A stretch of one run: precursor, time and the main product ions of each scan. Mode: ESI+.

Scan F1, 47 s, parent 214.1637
79.022:26 83.053:16 84.960:100 90.905:30 95.016:14 95.052:21 136.932:15 188.955:15 190.961:17 204.946:16

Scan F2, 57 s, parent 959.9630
247.930:15 313.912:16 345.952:16 355.923:18 466.003:17 501.828:17 541.964:20 581.123:15 713.949:26 957.993:100

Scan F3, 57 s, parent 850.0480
93.016:9 175.985:12 236.964:8 245.935:25 319.934:9 339.936:8 447.168:9 675.978:15 808.001:100 809.009:30

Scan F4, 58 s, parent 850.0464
173.994:13 243.945:13 245.936:14 246.922:13 319.942:10 563.969:8 655.973:8 675.980:17 808.000:100 809.007:24

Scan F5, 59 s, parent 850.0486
266.923:9 299.914:9 319.931:8 339.948:9 472.961:7 563.956:16 564.974:7 675.984:12 808.004:100 850.047:13

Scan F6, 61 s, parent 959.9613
250.908:19 270.920:15 429.876:14 454.927:16 637.050:16 713.957:19 825.971:16 826.988:17 957.994:100 959.954:22

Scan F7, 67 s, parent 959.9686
95.012:15 272.983:15 357.919:22 490.990:19 507.751:19 604.822:17 805.965:16 825.965:25 922.001:15 957.995:100

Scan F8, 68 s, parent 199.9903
90.949:100 97.011:22 114.974:17 118.946:29 125.964:38 128.951:28 131.976:32 136.952:25 146.960:41 153.958:46

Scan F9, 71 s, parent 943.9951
90.093:14 364.687:14 403.009:14 473.880:18 522.707:14 595.929:13 640.655:13 667.417:15 692.526:16 943.993:100

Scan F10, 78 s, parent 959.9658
247.931:38 358.912:15 432.736:14 450.760:14 473.770:14 618.833:19 713.966:17 781.925:16 957.986:100 959.973:23

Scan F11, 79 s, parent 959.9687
185.955:22 239.999:17 496.008:18 509.177:19 579.944:19 644.648:17 825.968:23 957.915:17 957.995:100 959.964:36

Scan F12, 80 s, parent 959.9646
381.848:11 427.920:19 455.970:12 472.952:10 489.940:15 528.738:12 550.746:14 684.865:11 713.970:11 957.995:100

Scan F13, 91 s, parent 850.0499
243.944:15 245.936:12 248.916:13 254.974:11 317.935:11 563.974:21 696.996:11 807.999:100 809.007:17 850.051:13

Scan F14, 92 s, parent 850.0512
182.973:9 245.939:13 248.918:16 266.932:10 299.925:15 319.933:10 431.954:11 675.988:19 807.997:100 809.005:10

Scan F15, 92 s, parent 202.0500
88.024:17 91.059:17 92.963:18 95.086:31 123.970:18 131.083:29 132.955:17 133.973:38 136.954:17 202.051:100

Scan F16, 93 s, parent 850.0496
95.011:8 175.989:16 245.938:16 246.920:7 317.942:9 431.951:8 563.962:13 675.985:14 807.997:100 809.014:13

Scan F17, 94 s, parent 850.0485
175.994:8 245.938:20 247.931:9 348.976:8 431.946:10 583.971:9 675.977:16 807.999:100 809.000:21 850.042:10

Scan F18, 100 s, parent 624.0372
243.943:5 245.940:10 246.922:7 247.932:6 269.939:5 289.943:6 331.954:7 475.995:6 540.006:12 622.028:100

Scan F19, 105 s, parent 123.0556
78.040:27 80.051:41 84.962:12 96.046:23 97.013:12 98.950:9 99.003:11 105.939:10 105.955:9 123.058:100

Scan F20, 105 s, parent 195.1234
84.959:23 88.960:17 107.050:100 135.046:56 136.052:18 149.018:19 150.971:23 151.019:17 170.915:17 184.963:16

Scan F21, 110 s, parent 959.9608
124.995:14 270.945:13 349.224:14 460.832:14 479.798:14 567.342:13 581.321:13 601.257:16 713.947:17 957.993:100

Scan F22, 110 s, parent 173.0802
84.961:100 88.024:7 99.002:14 102.969:22 105.073:7 110.912:8 120.981:14 150.014:11 167.957:7 173.079:11

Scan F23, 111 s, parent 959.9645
234.966:12 236.962:13 258.963:12 268.919:12 271.929:11 335.903:17 691.958:12 895.981:13 957.994:100 959.966:18

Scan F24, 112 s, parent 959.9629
185.950:23 247.934:34 357.900:17 420.485:15 579.939:15 663.697:17 713.974:24 747.433:16 825.953:15 957.987:100

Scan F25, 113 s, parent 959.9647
355.909:12 357.912:28 458.461:11 463.327:11 538.773:12 601.936:12 693.980:15 713.942:17 957.995:100 959.958:13

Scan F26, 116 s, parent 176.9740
84.959:36 90.947:100 91.055:90 95.010:47 97.010:61 108.960:30 113.966:31 125.001:30 125.962:55 153.959:30

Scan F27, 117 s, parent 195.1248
81.070:36 97.073:21 101.026:19 107.050:100 109.938:21 109.960:20 134.063:21 135.044:33 165.077:19 188.925:35

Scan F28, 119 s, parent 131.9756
84.960:100 85.945:11 87.045:15 90.905:18 90.949:25 94.027:15 102.970:17 112.967:11 121.024:11 125.962:10

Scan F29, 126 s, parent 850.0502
175.993:11 245.941:15 246.927:14 297.934:9 299.929:19 319.932:12 451.956:9 675.975:13 808.000:100 808.991:18

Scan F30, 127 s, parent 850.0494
155.980:7 175.989:11 245.936:16 299.929:13 329.988:8 583.974:8 675.986:17 693.982:10 808.002:100 809.002:17

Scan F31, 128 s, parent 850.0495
245.934:20 246.920:12 319.938:11 359.948:10 431.951:14 675.984:29 695.983:9 808.000:100 809.004:17 850.052:12

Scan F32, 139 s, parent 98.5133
74.957:11 78.001:12 85.003:13 85.910:9 87.005:100 87.100:8 88.024:11 90.949:74 96.009:81 97.009:11

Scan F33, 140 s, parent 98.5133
86.009:22 87.005:100 88.954:25 90.949:73 91.951:15 96.012:92 97.011:18

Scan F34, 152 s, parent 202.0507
77.006:100 81.031:17 87.031:22 95.016:51 113.026:22 117.037:25 123.083:25 132.962:17 144.984:18 202.048:59

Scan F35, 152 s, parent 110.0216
78.000:6 87.005:100 90.948:8 95.013:12 96.011:93 97.012:9 99.948:9 100.945:4 105.015:6 106.015:6

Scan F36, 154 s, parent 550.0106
74.936:43 90.950:39 95.012:43 115.959:70 116.965:29 131.979:28 133.971:100 247.932:40 319.939:42 526.984:39

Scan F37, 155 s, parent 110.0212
77.999:6 86.007:6 87.006:78 90.949:18 95.012:6 96.011:100 97.011:4 99.951:9 105.015:12

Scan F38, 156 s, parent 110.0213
86.008:5 87.006:78 90.949:12 95.013:6 96.011:100 99.949:10 105.016:13 106.015:8

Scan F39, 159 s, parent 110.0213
86.007:4 87.006:83 90.949:8 96.011:100 97.012:6 99.949:10 105.017:11 106.015:6

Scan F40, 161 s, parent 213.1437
79.022:25 90.903:12 95.009:12 111.039:11 113.019:35 129.050:100 131.028:18 145.042:16 156.997:7 213.143:36

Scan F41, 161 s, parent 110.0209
87.005:100 90.949:13 95.014:7 96.010:86 97.011:12 99.950:8 105.016:17

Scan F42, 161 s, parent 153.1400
93.072:5 96.083:10 99.094:6 105.007:5 106.980:5 108.957:11 136.043:5 136.076:5 138.071:6 153.140:100

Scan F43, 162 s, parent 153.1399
79.057:6 88.953:9 90.949:20 91.054:5 106.969:7 121.954:6 125.111:8 126.967:5 132.959:5 153.140:100

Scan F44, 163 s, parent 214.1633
79.021:64 90.905:48 90.949:19 111.040:20 113.019:28 129.020:19 129.050:100 145.044:20 151.938:20 195.134:21

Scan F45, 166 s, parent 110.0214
78.000:5 86.008:7 87.006:100 90.948:11 95.014:5 96.011:96 97.012:17 99.950:7 105.016:10 106.016:6

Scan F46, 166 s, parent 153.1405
79.056:8 83.088:7 90.949:18 95.089:5 103.012:7 108.087:6 112.013:5 113.964:7 124.030:6 153.140:100

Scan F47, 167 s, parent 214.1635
79.022:100 84.962:20 90.904:36 105.070:14 108.915:16 113.018:18 126.928:13 129.049:34 149.941:33 191.144:14

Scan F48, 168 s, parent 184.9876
79.019:21 108.959:21 113.967:31 114.968:21 116.972:100 117.073:18 117.979:47 126.969:26 148.959:27 178.961:17

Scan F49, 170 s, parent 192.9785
90.950:19 107.050:27 122.979:14 123.965:22 124.006:13 134.977:19 135.047:100 146.970:16 151.948:12 188.925:25

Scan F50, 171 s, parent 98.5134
87.006:68 88.006:8 90.950:34 95.013:7 96.011:100 97.012:7

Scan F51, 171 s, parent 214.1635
77.008:28 79.022:100 90.904:31 93.038:26 95.016:19 108.911:30 113.030:22 131.931:19 155.129:23 191.145:26

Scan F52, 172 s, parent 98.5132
77.998:5 87.005:84 90.949:58 96.011:100 97.011:16

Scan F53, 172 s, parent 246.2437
77.009:18 80.064:16 102.096:16 102.972:19 106.046:20 124.087:32 166.119:23 178.955:16 185.984:16 246.247:100

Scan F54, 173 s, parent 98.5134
87.005:82 90.949:40 96.010:100 97.010:7

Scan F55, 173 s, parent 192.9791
89.041:21 95.015:27 95.058:18 107.051:76 107.935:16 113.971:19 135.045:100 153.890:16 154.968:22 170.024:18

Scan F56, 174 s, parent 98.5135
86.011:4 87.005:100 88.952:9 90.949:64 95.011:10 96.010:99 97.012:6

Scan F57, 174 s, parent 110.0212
86.007:7 87.006:100 90.949:10 95.013:9 96.010:86 97.011:10 99.950:7 105.016:17 106.016:9

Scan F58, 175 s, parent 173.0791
79.022:25 90.903:100 92.900:30 108.914:49 122.023:19 126.925:17 131.933:28 149.939:21 167.954:14 173.082:15

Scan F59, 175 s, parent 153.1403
82.054:5 87.967:5 90.951:14 96.081:13 105.043:5 108.958:4 113.967:4 146.979:5 148.940:5 153.139:100

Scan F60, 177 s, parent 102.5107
77.016:24 82.929:18 85.028:20 88.024:100 90.949:6 92.001:22 101.007:19

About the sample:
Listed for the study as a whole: Mus musculus, Trypanosoma cruzi
Acquired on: maXis
Study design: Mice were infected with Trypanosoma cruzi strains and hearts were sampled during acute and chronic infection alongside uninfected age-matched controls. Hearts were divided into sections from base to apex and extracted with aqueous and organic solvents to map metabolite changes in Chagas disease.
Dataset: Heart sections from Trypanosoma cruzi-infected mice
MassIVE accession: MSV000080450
